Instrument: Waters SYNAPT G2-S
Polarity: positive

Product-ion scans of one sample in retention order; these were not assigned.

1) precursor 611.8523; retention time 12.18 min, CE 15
| mz | rel_int |
| --- | --- |
| 581.4739 | 491 |
| 549.3148 | 626 |
| 538.4250 | 474 |
| 480.5682 | 491 |
| 455.4289 | 999 |
| 445.7636 | 474 |
| 438.2988 | 474 |
| 421.8899 | 491 |
| 372.4283 | 796 |
| 341.3134 | 898 |
| 323.7008 | 525 |
| 287.1490 | 610 |
| 221.1492 | 779 |
| 210.1461 | 626 |
| 182.1558 | 847 |
| 155.0735 | 559 |
| 114.0603 | 559 |
| 87.0456 | 643 |

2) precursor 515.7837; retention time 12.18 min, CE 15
| mz | rel_int |
| --- | --- |
| 512.0659 | 799 |
| 452.3590 | 644 |
| 446.8257 | 799 |
| 419.1949 | 821 |
| 393.2122 | 577 |
| 333.1931 | 599 |
| 312.1434 | 511 |
| 285.8157 | 999 |
| 246.1907 | 732 |
| 222.1162 | 777 |
| 199.0958 | 555 |
| 185.0768 | 533 |
| 114.0888 | 533 |
| 114.0642 | 644 |
| 110.0751 | 821 |
| 109.0311 | 622 |
| 107.0878 | 533 |
| 89.0616 | 622 |

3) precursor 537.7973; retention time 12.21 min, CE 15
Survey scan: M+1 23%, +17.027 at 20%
| mz | rel_int |
| --- | --- |
| 523.3370 | 431 |
| 523.1290 | 500 |
| 513.9897 | 568 |
| 509.3120 | 681 |
| 308.7816 | 409 |
| 293.1581 | 613 |
| 287.1476 | 522 |
| 245.1040 | 704 |
| 195.1197 | 681 |
| 186.9787 | 999 |
| 173.0816 | 681 |
| 163.1002 | 863 |
| 153.0541 | 545 |
| 139.0384 | 636 |
| 137.0606 | 795 |
| 111.0436 | 477 |
| 91.0560 | 431 |
| 73.0283 | 726 |

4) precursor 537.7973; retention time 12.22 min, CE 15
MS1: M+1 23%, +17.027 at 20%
| mz | rel_int |
| --- | --- |
| 518.3613 | 209 |
| 499.2705 | 314 |
| 460.2724 | 221 |
| 454.2685 | 895 |
| 439.4143 | 349 |
| 371.7857 | 232 |
| 331.1552 | 209 |
| 287.0860 | 372 |
| 283.1726 | 197 |
| 282.1357 | 779 |
| 243.1260 | 302 |
| 239.1503 | 418 |
| 177.1134 | 221 |
| 153.0548 | 999 |
| 122.0610 | 418 |
| 109.0641 | 221 |
| 103.0389 | 383 |
| 73.0266 | 581 |

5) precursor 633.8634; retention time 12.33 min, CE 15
| mz | rel_int |
| --- | --- |
| 618.3446 | 287 |
| 566.4387 | 364 |
| 540.6332 | 325 |
| 523.5287 | 310 |
| 518.0052 | 279 |
| 447.4127 | 999 |
| 426.2607 | 527 |
| 422.0906 | 271 |
| 419.2301 | 302 |
| 368.2515 | 356 |
| 335.9177 | 310 |
| 331.1694 | 325 |
| 287.1470 | 550 |
| 283.1763 | 294 |
| 133.9564 | 310 |
| 133.0877 | 387 |
| 99.0440 | 372 |
| 73.0310 | 310 |

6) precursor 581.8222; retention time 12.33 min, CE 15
| mz | rel_int |
| --- | --- |
| 572.9834 | 784 |
| 570.3306 | 891 |
| 476.0659 | 999 |
| 465.2499 | 860 |
| 426.1117 | 768 |
| 415.2532 | 676 |
| 331.1682 | 661 |
| 315.1819 | 630 |
| 287.1465 | 615 |
| 232.1295 | 599 |
| 228.8027 | 522 |
| 183.0638 | 738 |
| 133.0875 | 799 |
| 125.0613 | 830 |
| 105.0734 | 599 |
| 105.0553 | 538 |
| 101.0245 | 721 |
| 75.9681 | 968 |

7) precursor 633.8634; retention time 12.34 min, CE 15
| mz | rel_int |
| --- | --- |
| 612.3441 | 381 |
| 603.3427 | 980 |
| 590.3144 | 349 |
| 495.2820 | 358 |
| 495.2686 | 556 |
| 483.2331 | 381 |
| 407.7273 | 588 |
| 377.2049 | 327 |
| 331.1711 | 479 |
| 314.1736 | 468 |
| 302.1353 | 316 |
| 298.1485 | 381 |
| 257.1356 | 381 |
| 195.1222 | 608 |
| 177.1128 | 316 |
| 134.0930 | 457 |
| 133.0873 | 999 |
| 73.0288 | 599 |

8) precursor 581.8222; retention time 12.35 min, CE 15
| mz | rel_int |
| --- | --- |
| 575.8233 | 217 |
| 573.3997 | 352 |
| 567.3188 | 244 |
| 564.3027 | 271 |
| 533.3840 | 352 |
| 460.0423 | 224 |
| 436.3166 | 305 |
| 294.1638 | 264 |
| 243.1249 | 230 |
| 197.1147 | 346 |
| 184.0676 | 325 |
| 177.1125 | 369 |
| 177.1074 | 363 |
| 154.1225 | 217 |
| 133.0903 | 241 |
| 133.0854 | 999 |
| 111.0455 | 237 |
| 89.0626 | 461 |

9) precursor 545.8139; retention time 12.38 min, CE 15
| mz | rel_int |
| --- | --- |
| 504.2896 | 250 |
| 450.9777 | 198 |
| 421.1546 | 284 |
| 417.2708 | 999 |
| 416.1017 | 181 |
| 400.4740 | 224 |
| 375.2001 | 336 |
| 242.0480 | 215 |
| 196.1225 | 207 |
| 195.1223 | 224 |
| 194.0522 | 267 |
| 177.1109 | 327 |
| 169.0483 | 198 |
| 141.0886 | 196 |
| 102.0662 | 274 |
| 100.0528 | 792 |
| 83.0501 | 241 |
| 70.0333 | 233 |

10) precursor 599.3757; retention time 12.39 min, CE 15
| mz | rel_int |
| --- | --- |
| 593.3096 | 579 |
| 497.2509 | 999 |
| 464.0317 | 526 |
| 454.1134 | 946 |
| 435.5215 | 704 |
| 431.6562 | 463 |
| 417.1723 | 473 |
| 415.6786 | 652 |
| 403.2378 | 473 |
| 289.1455 | 484 |
| 253.8172 | 582 |
| 239.1314 | 620 |
| 235.1660 | 473 |
| 168.0949 | 431 |
| 164.8652 | 526 |
| 124.0815 | 494 |
| 89.0609 | 579 |
| 80.9121 | 904 |

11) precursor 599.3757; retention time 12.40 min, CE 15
| mz | rel_int |
| --- | --- |
| 599.3821 | 508 |
| 597.2731 | 561 |
| 546.1875 | 964 |
| 535.7909 | 631 |
| 529.5916 | 999 |
| 526.9899 | 508 |
| 521.2527 | 579 |
| 484.7801 | 701 |
| 416.0422 | 789 |
| 375.1871 | 561 |
| 365.2361 | 526 |
| 361.4130 | 648 |
| 316.1758 | 648 |
| 291.1903 | 631 |
| 255.1341 | 648 |
| 169.0852 | 596 |
| 135.0804 | 666 |
| 73.0286 | 929 |

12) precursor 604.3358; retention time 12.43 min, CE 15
| mz | rel_int |
| --- | --- |
| 575.0302 | 802 |
| 570.9916 | 893 |
| 567.3286 | 757 |
| 560.3383 | 939 |
| 511.5224 | 666 |
| 463.0942 | 999 |
| 393.4227 | 545 |
| 388.1880 | 818 |
| 375.1989 | 605 |
| 370.3609 | 681 |
| 361.2145 | 590 |
| 336.9150 | 726 |
| 271.9680 | 575 |
| 219.1074 | 530 |
| 133.0852 | 678 |
| 131.8656 | 560 |
| 125.0600 | 787 |
| 91.0466 | 545 |

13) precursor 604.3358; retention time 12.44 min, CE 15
| mz | rel_int |
| --- | --- |
| 598.3498 | 537 |
| 597.6580 | 637 |
| 590.3431 | 824 |
| 574.1473 | 475 |
| 544.3911 | 999 |
| 538.0379 | 462 |
| 534.8152 | 487 |
| 525.5458 | 749 |
| 500.0160 | 724 |
| 475.7268 | 524 |
| 464.2517 | 575 |
| 463.2587 | 524 |
| 366.0533 | 512 |
| 287.1512 | 487 |
| 184.0726 | 662 |
| 137.0603 | 637 |
| 127.0793 | 524 |
| 87.0443 | 587 |

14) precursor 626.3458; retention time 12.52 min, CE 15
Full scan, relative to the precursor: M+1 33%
| mz | rel_int |
| --- | --- |
| 620.3602 | 505 |
| 611.3431 | 494 |
| 596.2820 | 648 |
| 538.2770 | 999 |
| 504.3148 | 505 |
| 459.6811 | 472 |
| 458.2545 | 527 |
| 452.9079 | 692 |
| 436.4497 | 604 |
| 424.3470 | 571 |
| 351.9489 | 571 |
| 250.9055 | 527 |
| 209.9229 | 823 |
| 182.1058 | 505 |
| 175.1996 | 549 |
| 137.0624 | 472 |
| 133.0884 | 702 |
| 89.0612 | 724 |

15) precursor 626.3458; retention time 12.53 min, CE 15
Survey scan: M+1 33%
| mz | rel_int |
| --- | --- |
| 620.3701 | 941 |
| 569.8271 | 413 |
| 567.8316 | 609 |
| 534.9617 | 999 |
| 481.1480 | 402 |
| 443.0569 | 539 |
| 399.9463 | 746 |
| 369.9618 | 402 |
| 355.1880 | 448 |
| 337.2038 | 436 |
| 300.1601 | 517 |
| 177.1150 | 423 |
| 153.0583 | 471 |
| 133.0873 | 870 |
| 114.0634 | 551 |
| 103.0401 | 390 |
| 89.0594 | 781 |
| 87.0406 | 482 |

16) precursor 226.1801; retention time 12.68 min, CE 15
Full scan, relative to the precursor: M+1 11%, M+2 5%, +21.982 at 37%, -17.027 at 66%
| mz | rel_int |
| --- | --- |
| 210.0531 | 545 |
| 209.1582 | 693 |
| 209.1517 | 577 |
| 193.1581 | 418 |
| 183.1935 | 345 |
| 170.1170 | 291 |
| 169.1079 | 545 |
| 154.1606 | 306 |
| 153.0933 | 433 |
| 153.0717 | 999 |
| 152.0822 | 254 |
| 152.0664 | 418 |
| 151.0392 | 490 |
| 141.1391 | 690 |
| 135.1012 | 400 |
| 130.0759 | 490 |
| 93.0708 | 303 |

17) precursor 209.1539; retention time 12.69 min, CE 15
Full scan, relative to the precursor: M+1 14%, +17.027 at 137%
| mz | rel_int |
| --- | --- |
| 193.8651 | 207 |
| 191.1223 | 243 |
| 186.0294 | 999 |
| 174.9921 | 300 |
| 171.2062 | 257 |
| 171.0871 | 150 |
| 171.0094 | 264 |
| 170.9317 | 228 |
| 160.0941 | 185 |
| 152.0836 | 143 |
| 136.0080 | 264 |
| 132.0765 | 385 |
| 124.9806 | 207 |
| 105.0721 | 578 |
| 81.0709 | 243 |
| 81.0093 | 140 |
| 78.9312 | 214 |
| 66.8888 | 207 |

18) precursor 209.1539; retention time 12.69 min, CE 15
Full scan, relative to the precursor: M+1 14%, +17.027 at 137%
| mz | rel_int |
| --- | --- |
| 192.9820 | 999 |
| 192.1394 | 366 |
| 176.1107 | 853 |
| 155.0872 | 510 |
| 152.0607 | 341 |
| 148.0757 | 383 |
| 136.9322 | 901 |
| 128.1352 | 463 |
| 108.8988 | 877 |
| 78.0416 | 512 |

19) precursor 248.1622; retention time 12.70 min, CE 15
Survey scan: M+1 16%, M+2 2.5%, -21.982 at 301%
| mz | rel_int |
| --- | --- |
| 233.1302 | 314 |
| 208.7922 | 226 |
| 204.1165 | 177 |
| 203.1481 | 129 |
| 167.0739 | 121 |
| 162.0693 | 999 |
| 153.0687 | 226 |
| 150.0894 | 169 |
| 147.0942 | 250 |
| 132.0836 | 145 |
| 130.0395 | 129 |
| 119.0852 | 182 |
| 105.0707 | 185 |
| 98.0586 | 161 |
| 85.8872 | 113 |
| 84.9610 | 182 |
| 81.0736 | 121 |
| 59.0653 | 250 |

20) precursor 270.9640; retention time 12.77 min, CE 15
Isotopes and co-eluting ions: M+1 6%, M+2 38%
| mz | rel_int |
| --- | --- |
| 252.1211 | 359 |
| 228.1054 | 671 |
| 208.9689 | 324 |
| 197.1304 | 335 |
| 195.9091 | 497 |
| 194.9788 | 357 |
| 192.0905 | 405 |
| 164.1181 | 451 |
| 151.1251 | 312 |
| 146.9841 | 362 |
| 146.9764 | 999 |
| 146.1034 | 891 |
| 144.9816 | 347 |
| 117.0681 | 451 |
| 115.0575 | 254 |
| 109.0052 | 440 |
| 97.0683 | 555 |
| 83.0860 | 335 |

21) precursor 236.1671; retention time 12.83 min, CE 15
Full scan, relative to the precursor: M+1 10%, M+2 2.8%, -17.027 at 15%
| mz | rel_int |
| --- | --- |
| 206.9796 | 714 |
| 202.1075 | 742 |
| 201.0773 | 742 |
| 163.1087 | 885 |
| 162.0751 | 428 |
| 158.9661 | 742 |
| 146.0571 | 999 |
| 145.0896 | 457 |

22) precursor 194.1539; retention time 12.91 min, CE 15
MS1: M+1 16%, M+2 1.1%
| mz | rel_int |
| --- | --- |
| 183.2378 | 418 |
| 182.1052 | 558 |
| 179.1283 | 395 |
| 169.9332 | 360 |
| 166.1589 | 441 |
| 165.0682 | 337 |
| 164.1084 | 426 |
| 163.0388 | 325 |
| 159.9502 | 337 |
| 150.1028 | 418 |
| 145.8408 | 372 |
| 142.9630 | 709 |
| 136.1007 | 465 |
| 135.0465 | 999 |
| 123.0700 | 407 |
| 119.0862 | 395 |
| 102.9750 | 418 |
| 67.9708 | 314 |

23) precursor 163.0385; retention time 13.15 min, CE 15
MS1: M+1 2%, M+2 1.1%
| mz | rel_int |
| --- | --- |
| 150.1786 | 371 |
| 149.0693 | 255 |
| 135.0468 | 999 |
| 133.8729 | 371 |
| 109.1398 | 814 |
| 108.9244 | 214 |
| 104.0574 | 257 |
| 103.9682 | 785 |
| 91.9400 | 214 |
| 87.0181 | 385 |
| 81.9247 | 366 |
| 79.9877 | 457 |
| 77.0386 | 266 |
| 72.9322 | 468 |

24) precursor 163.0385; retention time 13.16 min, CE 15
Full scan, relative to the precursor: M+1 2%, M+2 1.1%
| mz | rel_int |
| --- | --- |
| 147.0916 | 428 |
| 136.0491 | 657 |
| 108.0693 | 562 |
| 96.9717 | 999 |
| 94.9227 | 587 |
| 82.9279 | 428 |
| 64.9293 | 742 |

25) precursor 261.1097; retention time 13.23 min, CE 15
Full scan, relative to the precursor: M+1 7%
| mz | rel_int |
| --- | --- |
| 261.1075 | 270 |
| 256.1700 | 599 |
| 249.1755 | 505 |
| 247.1106 | 270 |
| 246.1873 | 364 |
| 244.1751 | 329 |
| 209.2649 | 999 |
| 203.8076 | 329 |
| 202.9878 | 341 |
| 202.1472 | 364 |
| 199.1555 | 588 |
| 197.9360 | 646 |
| 195.0794 | 494 |
| 176.2299 | 529 |
| 150.1064 | 282 |
| 136.0860 | 623 |
| 91.0573 | 517 |
| 90.0089 | 341 |

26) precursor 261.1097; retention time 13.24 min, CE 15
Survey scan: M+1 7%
| mz | rel_int |
| --- | --- |
| 256.1994 | 327 |
| 256.0856 | 442 |
| 246.1890 | 384 |
| 244.1717 | 346 |
| 238.2454 | 768 |
| 214.0996 | 672 |
| 188.1449 | 999 |
| 183.0798 | 269 |
| 178.0478 | 574 |
| 172.1111 | 557 |
| 147.8976 | 538 |
| 135.0795 | 557 |

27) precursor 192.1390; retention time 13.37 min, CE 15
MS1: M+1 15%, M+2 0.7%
| mz | rel_int |
| --- | --- |
| 192.1415 | 670 |
| 184.8480 | 237 |
| 178.0497 | 486 |
| 174.9202 | 315 |
| 151.0531 | 237 |
| 149.0986 | 302 |
| 147.0314 | 276 |
| 137.8623 | 263 |
| 133.0310 | 302 |
| 121.0851 | 618 |
| 120.0623 | 894 |
| 120.0547 | 289 |
| 119.0515 | 999 |
| 115.1158 | 315 |
| 115.0539 | 408 |
| 96.0910 | 230 |
| 93.9638 | 237 |
| 93.0245 | 285 |

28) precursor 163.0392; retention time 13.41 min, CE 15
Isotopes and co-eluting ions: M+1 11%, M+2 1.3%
| mz | rel_int |
| --- | --- |
| 143.0130 | 999 |
| 140.9407 | 633 |
| 122.0964 | 272 |
| 110.1041 | 400 |
| 109.1410 | 436 |
| 107.1209 | 381 |
| 105.0351 | 436 |
| 92.0219 | 436 |
| 90.9893 | 381 |
| 82.9546 | 632 |
| 82.9468 | 345 |
| 80.0567 | 363 |
| 79.0552 | 618 |
| 53.0045 | 472 |
| 51.8952 | 781 |

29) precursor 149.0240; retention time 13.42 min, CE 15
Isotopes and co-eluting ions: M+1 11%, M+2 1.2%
| mz | rel_int |
| --- | --- |
| 140.0297 | 509 |
| 134.9911 | 372 |
| 127.1439 | 646 |
| 110.0573 | 999 |
| 109.1269 | 392 |
| 107.0495 | 862 |
| 105.9802 | 588 |
| 99.0101 | 646 |
| 76.9197 | 294 |
| 76.9081 | 430 |
| 72.8999 | 411 |
| 65.0636 | 372 |
| 63.0548 | 372 |
| 53.9555 | 388 |
| 52.0363 | 294 |

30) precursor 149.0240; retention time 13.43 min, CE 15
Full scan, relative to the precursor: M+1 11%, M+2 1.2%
| mz | rel_int |
| --- | --- |
| 137.0818 | 756 |
| 133.0641 | 702 |
| 105.0469 | 621 |
| 105.0329 | 456 |
| 93.0371 | 999 |
